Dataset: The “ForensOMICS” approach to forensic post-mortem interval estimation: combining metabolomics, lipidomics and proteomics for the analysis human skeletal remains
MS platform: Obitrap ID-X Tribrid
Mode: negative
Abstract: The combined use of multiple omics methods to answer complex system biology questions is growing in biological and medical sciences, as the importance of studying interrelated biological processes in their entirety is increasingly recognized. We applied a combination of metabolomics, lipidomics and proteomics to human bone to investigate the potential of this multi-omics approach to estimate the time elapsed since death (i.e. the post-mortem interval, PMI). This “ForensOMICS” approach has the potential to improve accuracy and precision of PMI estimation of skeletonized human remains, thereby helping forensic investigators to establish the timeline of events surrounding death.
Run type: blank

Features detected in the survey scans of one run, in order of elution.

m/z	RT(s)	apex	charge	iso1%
602.087	123	2.4e4	-	-
432.031	123	2.1e4	-	-
465.054	123	3.7e4	-	-
748.793	123	2.3e4	-	-
501.067	124	2.6e4	-	-
682.997	124	2.0e4	-	-
446.083	124	3.3e4	-	-
485.280	124	3.2e4	-	-
464.094	124	2.3e4	-	-
583.046	124	2.1e4	-	-
616.782	125	3.1e4	-	-
632.000	125	3.0e4	-	-
919.640	125	2.4e4	-	-
420.049	125	2.2e4	-	-
425.256	125	3.5e4	-	-
596.998	125	2.7e4	-	-
499.070	125	4.1e4	1	46
582.048	125	3.1e4	-	-
508.029	125	2.8e4	-	-
527.089	125	2.0e4	-	-
524.998	125	2.2e4	-	-
404.290	125	2.0e4	-	-
572.342	126	2.2e4	-	-
530.865	126	2.2e4	-	-
621.859	126	2.1e4	-	-
570.115	126	2.1e4	-	-
449.041	127	3.5e4	-	-
642.005	127	2.1e4	-	-
698.871	127	2.1e4	-	-
731.828	127	2.5e4	-	-
716.839	127	2.1e4	-	-
554.126	128	2.8e4	-	-
1066.993	128	2.4e4	-	-
788.782	128	3.1e4	-	-
406.305	128	2.0e4	-	-
480.808	128	2.6e4	-	-
935.634	129	2.2e4	-	-
446.261	129	2.1e4	-	-
649.087	130	2.8e4	-	-
557.263	130	2.5e4	-	-
596.839	130	2.1e4	-	-
681.001	130	3.9e4	-	-
615.108	130	2.6e4	-	-
595.099	130	2.6e4	-	-
571.044	130	2.5e4	-	-
387.095	130	2.9e4	-	-
618.351	131	2.8e4	-	-
574.089	131	3.2e4	-	-
782.829	131	2.5e4	-	-
433.101	131	3.6e4	-	-
666.840	131	2.1e4	-	-
585.116	131	3.8e4	-	-
676.105	132	4.0e4	1	44
575.086	132	3.9e4	1	39
423.072	132	3.2e4	-	-
656.066	132	2.7e4	-	-
357.012	132	2.3e4	-	-
409.020	132	2.3e4	-	-
622.128	132	2.3e4	-	-
924.758	132	2.0e4	-	-
416.336	132	2.4e4	-	-
616.984	132	2.3e4	-	-
756.821	132	2.3e4	-	-
662.114	132	2.1e4	-	-
653.104	133	2.2e4	-	-
394.294	133	3.0e4	-	-
655.066	133	3.9e4	-	-
729.101	133	2.9e4	-	-
375.165	134	3.4e4	-	-
479.015	134	2.4e4	1	45
395.242	134	2.8e4	-	-
375.256	135	2.2e4	-	-
536.386	135	2.3e4	-	-
663.842	135	2.1e4	-	-
568.838	136	2.1e4	-	-
505.050	136	3.2e4	-	-
539.073	136	3.0e4	-	-
612.298	136	2.2e4	-	-
730.998	136	2.8e4	-	-
685.340	136	2.4e4	-	-
644.380	136	2.2e4	-	-
452.311	136	2.0e4	-	-
522.081	137	3.2e4	-	-
629.142	137	2.6e4	-	-
695.130	137	3.7e4	-	-
471.157	137	2.1e4	-	-
644.134	138	3.2e4	-	-
762.773	138	2.8e4	-	-
628.144	138	3.3e4	-	-
518.833	138	2.0e4	-	-
689.126	139	3.0e4	-	-
553.125	139	2.7e4	-	-
431.030	139	2.1e4	-	-
765.576	140	2.3e4	-	-
872.749	140	3.0e4	-	-
820.742	140	2.0e4	-	-
808.832	140	2.0e4	-	-
723.105	141	2.5e4	1	72
940.736	141	2.4e4	-	-
469.127	141	3.7e4	-	-
391.113	141	2.2e4	-	-
697.408	141	2.1e4	-	-
500.089	141	2.1e4	-	-
724.809	141	2.5e4	-	-
355.136	142	4.0e4	-	-
529.279	142	2.8e4	-	-
799.426	142	2.3e4	-	-
533.116	142	2.1e4	-	-
522.793	143	2.2e4	-	-
595.855	143	2.1e4	-	-
730.328	143	2.1e4	-	-
752.756	143	2.0e4	-	-
740.844	143	2.8e4	-	-
696.147	143	2.1e4	-	-
611.130	143	2.2e4	-	-
371.064	143	3.2e4	-	-
685.340	143	2.8e4	-	-
771.112	144	2.0e4	-	-
751.125	145	2.2e4	-	-
736.133	145	3.0e4	-	-
654.407	145	2.6e4	-	-
693.395	146	3.8e4	-	-
803.120	146	3.4e4	-	-
792.858	146	2.0e4	-	-
520.847	146	2.8e4	-	-
540.328	146	2.1e4	-	-
660.134	146	2.8e4	-	-
769.411	146	2.3e4	-	-
750.124	146	2.6e4	-	-
703.431	146	2.3e4	-	-
856.771	147	2.1e4	-	-
730.328	147	2.2e4	-	-
649.371	148	2.2e4	-	-
377.243	148	2.3e4	-	-
872.750	149	2.0e4	-	-
483.039	149	3.4e4	-	-
495.066	149	3.0e4	-	-
433.101	149	2.8e4	-	-
709.360	149	2.4e4	-	-
772.374	150	3.0e4	-	-
543.855	150	2.1e4	-	-
579.161	151	2.4e4	-	-
422.300	151	2.1e4	-	-
797.123	151	2.3e4	-	-
605.334	151	2.2e4	-	-
718.152	152	2.1e4	1	69
702.163	152	3.9e4	-	-
605.885	152	2.7e4	-	-
388.160	152	2.3e4	-	-
450.845	152	2.0e4	-	-
588.835	153	2.5e4	-	-
377.243	153	2.5e4	-	-
703.161	153	2.5e4	-	-
413.123	153	3.0e4	-	-
528.164	153	2.1e4	-	-
406.269	154	3.6e4	-	-
769.149	154	2.7e4	-	-
554.034	155	2.7e4	1	51
536.386	155	2.1e4	-	-
441.279	155	2.1e4	-	-
708.524	156	2.1e4	-	-
762.147	157	2.9e4	-	-
627.143	157	2.3e4	1	55
877.137	157	2.1e4	-	-
763.146	157	2.4e4	-	-
761.147	157	3.0e4	-	-
824.142	157	2.1e4	-	-
590.780	158	2.0e4	-	-
876.139	158	3.6e4	-	-
585.134	158	2.3e4	-	-
644.380	158	2.1e4	-	-
575.105	158	3.0e4	-	-
600.127	159	3.4e4	-	-
376.902	159	2.6e4	-	-
607.134	159	2.1e4	-	-
522.793	159	2.4e4	-	-
934.785	159	2.0e4	-	-
603.112	160	2.2e4	-	-
799.425	160	2.0e4	-	-
801.140	160	2.5e4	-	-
856.771	160	2.1e4	-	-
557.106	160	2.0e4	-	-
377.243	161	2.1e4	-	-
722.127	161	4.1e4	-	-
720.797	161	3.8e4	3	174
750.143	162	3.3e4	-	-
774.485	162	2.0e4	-	-
404.289	162	2.5e4	-	-
574.795	163	2.0e4	-	-
800.142	163	3.6e4	-	-
396.257	163	2.2e4	-	-
856.770	164	2.2e4	-	-
704.813	164	2.1e4	-	-
658.767	165	2.4e4	-	-
605.335	165	2.5e4	-	-
824.143	165	2.7e4	-	-
561.346	165	2.5e4	-	-
773.376	166	2.3e4	-	-
590.780	166	2.3e4	-	-
518.833	166	2.1e4	-	-
698.410	167	2.1e4	-	-
441.279	168	2.2e4	-	-
612.298	168	2.5e4	-	-
782.829	170	2.1e4	-	-
507.120	170	2.2e4	-	-
709.361	170	2.5e4	1	69
377.243	170	2.3e4	-	-
751.407	170	2.1e4	-	-
371.064	171	3.1e4	-	-
685.340	171	2.6e4	-	-
377.299	171	2.5e4	-	-
440.283	171	2.3e4	-	-
649.371	171	3.1e4	-	-
583.213	171	2.9e4	-	-
366.086	172	3.5e4	-	-
439.352	172	3.2e4	-	-
689.392	172	2.7e4	-	-
474.156	172	2.6e4	-	-
608.319	172	2.2e4	-	-
658.767	172	2.1e4	-	-
494.150	172	3.8e4	-	-
877.659	172	2.4e4	-	-
469.127	173	2.9e4	-	-
367.085	173	3.2e4	-	-
570.338	173	2.9e4	-	-
618.350	173	2.9e4	-	-
835.166	173	2.6e4	-	-
519.388	173	2.5e4	-	-
568.087	173	2.4e4	-	-
637.321	173	2.1e4	-	-
731.330	173	2.1e4	-	-
536.197	173	3.7e4	1	44
780.564	173	2.2e4	-	-
607.324	173	2.4e4	-	-
501.145	173	2.1e4	-	-
732.438	174	3.7e4	-	-
625.260	174	3.1e4	-	-
452.860	174	2.9e4	-	-
658.365	174	2.2e4	-	-
655.361	174	2.2e4	-	-
697.408	174	3.7e4	-	-
587.505	174	3.2e4	-	-
701.592	174	2.5e4	-	-
644.380	174	2.4e4	-	-
774.485	174	2.2e4	-	-
406.305	174	2.2e4	-	-
643.374	174	2.0e4	-	-
452.311	174	2.0e4	-	-
355.157	174	3.2e4	-	-
634.344	174	2.6e4	-	-
778.179	174	2.4e4	-	-
700.410	174	2.1e4	-	-
773.376	174	3.3e4	-	-
686.428	174	3.2e4	-	-
713.128	174	3.0e4	-	-
377.243	174	2.5e4	-	-
698.410	174	2.5e4	-	-
436.308	174	2.1e4	-	-
358.150	174	2.1e4	-	-
825.104	175	2.8e4	1	47
586.820	175	2.3e4	-	-
579.161	175	2.6e4	-	-
476.157	176	2.4e4	-	-
601.376	176	2.1e4	-	-
721.410	176	2.0e4	-	-
384.873	176	2.0e4	-	-
386.817	177	2.1e4	-	-
491.248	177	2.0e4	-	-
898.161	179	2.3e4	-	-
792.857	179	2.4e4	-	-
762.455	179	2.2e4	-	-
836.166	179	2.1e4	1	81
949.157	180	2.4e4	-	-
840.470	180	2.1e4	-	-
881.170	180	2.0e4	-	-
650.124	181	2.2e4	-	-
694.167	181	2.2e4	-	-
660.154	181	2.3e4	-	-
724.144	182	2.1e4	-	-
387.095	182	3.4e4	-	-
377.243	182	2.2e4	-	-
708.525	182	2.1e4	-	-
799.426	183	2.1e4	-	-
856.771	184	2.5e4	-	-
518.833	184	2.1e4	-	-
873.159	184	3.5e4	1	82
797.142	185	3.9e4	1	61
475.868	185	2.4e4	-	-
919.150	185	2.0e4	-	-
471.157	187	2.3e4	-	-
774.486	187	2.1e4	-	-
388.160	188	2.0e4	-	-
568.838	189	2.5e4	-	-
883.170	189	4.0e4	-	-
824.162	189	3.5e4	-	-
762.455	189	2.8e4	1	48
977.594	189	2.6e4	-	-
951.157	189	2.3e4	-	-
644.380	189	2.2e4	-	-
875.158	189	2.0e4	-	-
967.566	190	2.1e4	-	-
655.419	190	3.0e4	-	-
731.329	190	2.1e4	-	-
949.158	191	3.7e4	1	77
898.162	191	2.5e4	-	-
884.169	191	2.4e4	-	-
792.856	191	2.1e4	-	-
618.351	192	2.4e4	-	-
377.243	193	2.6e4	-	-
730.328	194	2.1e4	-	-
518.833	194	2.4e4	-	-
574.795	196	2.2e4	-	-
650.866	197	2.7e4	-	-
447.062	198	2.2e4	-	-
377.243	198	2.2e4	-	-
536.386	198	2.2e4	-	-
413.123	200	2.7e4	-	-
396.216	200	3.0e4	-	-
765.576	201	2.1e4	-	-
799.426	201	2.2e4	-	-
792.857	202	2.3e4	-	-
630.883	202	2.8e4	-	-
522.792	202	2.4e4	-	-
464.834	203	4.0e4	-	-
727.387	203	4.0e4	-	-
850.199	203	2.6e4	1	71
849.199	204	2.6e4	-	-
579.161	205	2.4e4	-	-
641.105	205	2.3e4	-	-
751.408	205	2.2e4	1	71
708.524	205	2.0e4	-	-
721.410	205	2.0e4	-	-
762.455	206	2.0e4	-	-
467.303	206	3.5e4	-	-
528.164	206	2.6e4	-	-
422.111	206	2.3e4	-	-
658.365	206	2.1e4	-	-
644.380	207	2.2e4	-	-
542.839	207	2.1e4	-	-
504.865	207	2.2e4	-	-
477.341	207	2.3e4	-	-
475.867	208	2.3e4	-	-
370.159	208	2.3e4	-	-
615.537	208	2.7e4	-	-
877.659	208	2.5e4	-	-
731.329	208	2.1e4	-	-
753.545	208	2.1e4	-	-
625.260	208	2.0e4	-	-
543.855	208	2.0e4	-	-
684.423	208	3.5e4	1	50
607.324	208	2.4e4	-	-
730.327	208	3.0e4	-	-
447.216	208	2.7e4	-	-
700.410	208	2.3e4	-	-
773.376	209	3.2e4	-	-
689.392	209	2.5e4	-	-
685.340	209	2.5e4	-	-
618.351	209	2.2e4	-	-
369.084	209	3.9e4	-	-
450.845	210	2.1e4	-	-
439.352	210	2.6e4	-	-
655.361	211	2.4e4	-	-
799.426	211	2.1e4	-	-
751.407	211	2.2e4	-	-
909.183	212	2.2e4	-	-
479.157	212	2.3e4	-	-
678.812	212	2.0e4	-	-
388.096	212	2.3e4	-	-
768.186	213	3.6e4	-	-
799.161	213	3.1e4	-	-
452.860	215	2.3e4	-	-
430.233	215	3.2e4	-	-
467.245	216	2.5e4	-	-
452.311	216	2.0e4	-	-
522.793	216	2.2e4	-	-
948.177	216	2.2e4	-	-
870.163	217	3.0e4	-	-
856.771	217	2.5e4	-	-
471.258	217	3.6e4	1	38
872.160	217	2.3e4	-	-
382.858	217	2.2e4	-	-
764.460	217	2.9e4	-	-
949.177	217	2.3e4	-	-
896.181	218	3.3e4	1	88
947.178	218	2.3e4	-	-
698.871	218	2.1e4	-	-
934.787	218	2.1e4	-	-
869.162	218	2.9e4	-	-
898.180	218	2.7e4	-	-
762.455	219	2.0e4	-	-
799.425	220	2.3e4	-	-
914.583	220	3.9e4	-	-
804.766	220	2.0e4	-	-
724.809	221	2.2e4	-	-
476.157	221	2.1e4	-	-
406.864	221	2.0e4	-	-
916.598	222	2.9e4	-	-
388.160	222	2.2e4	-	-
600.809	223	3.7e4	-	-
606.812	224	2.0e4	-	-
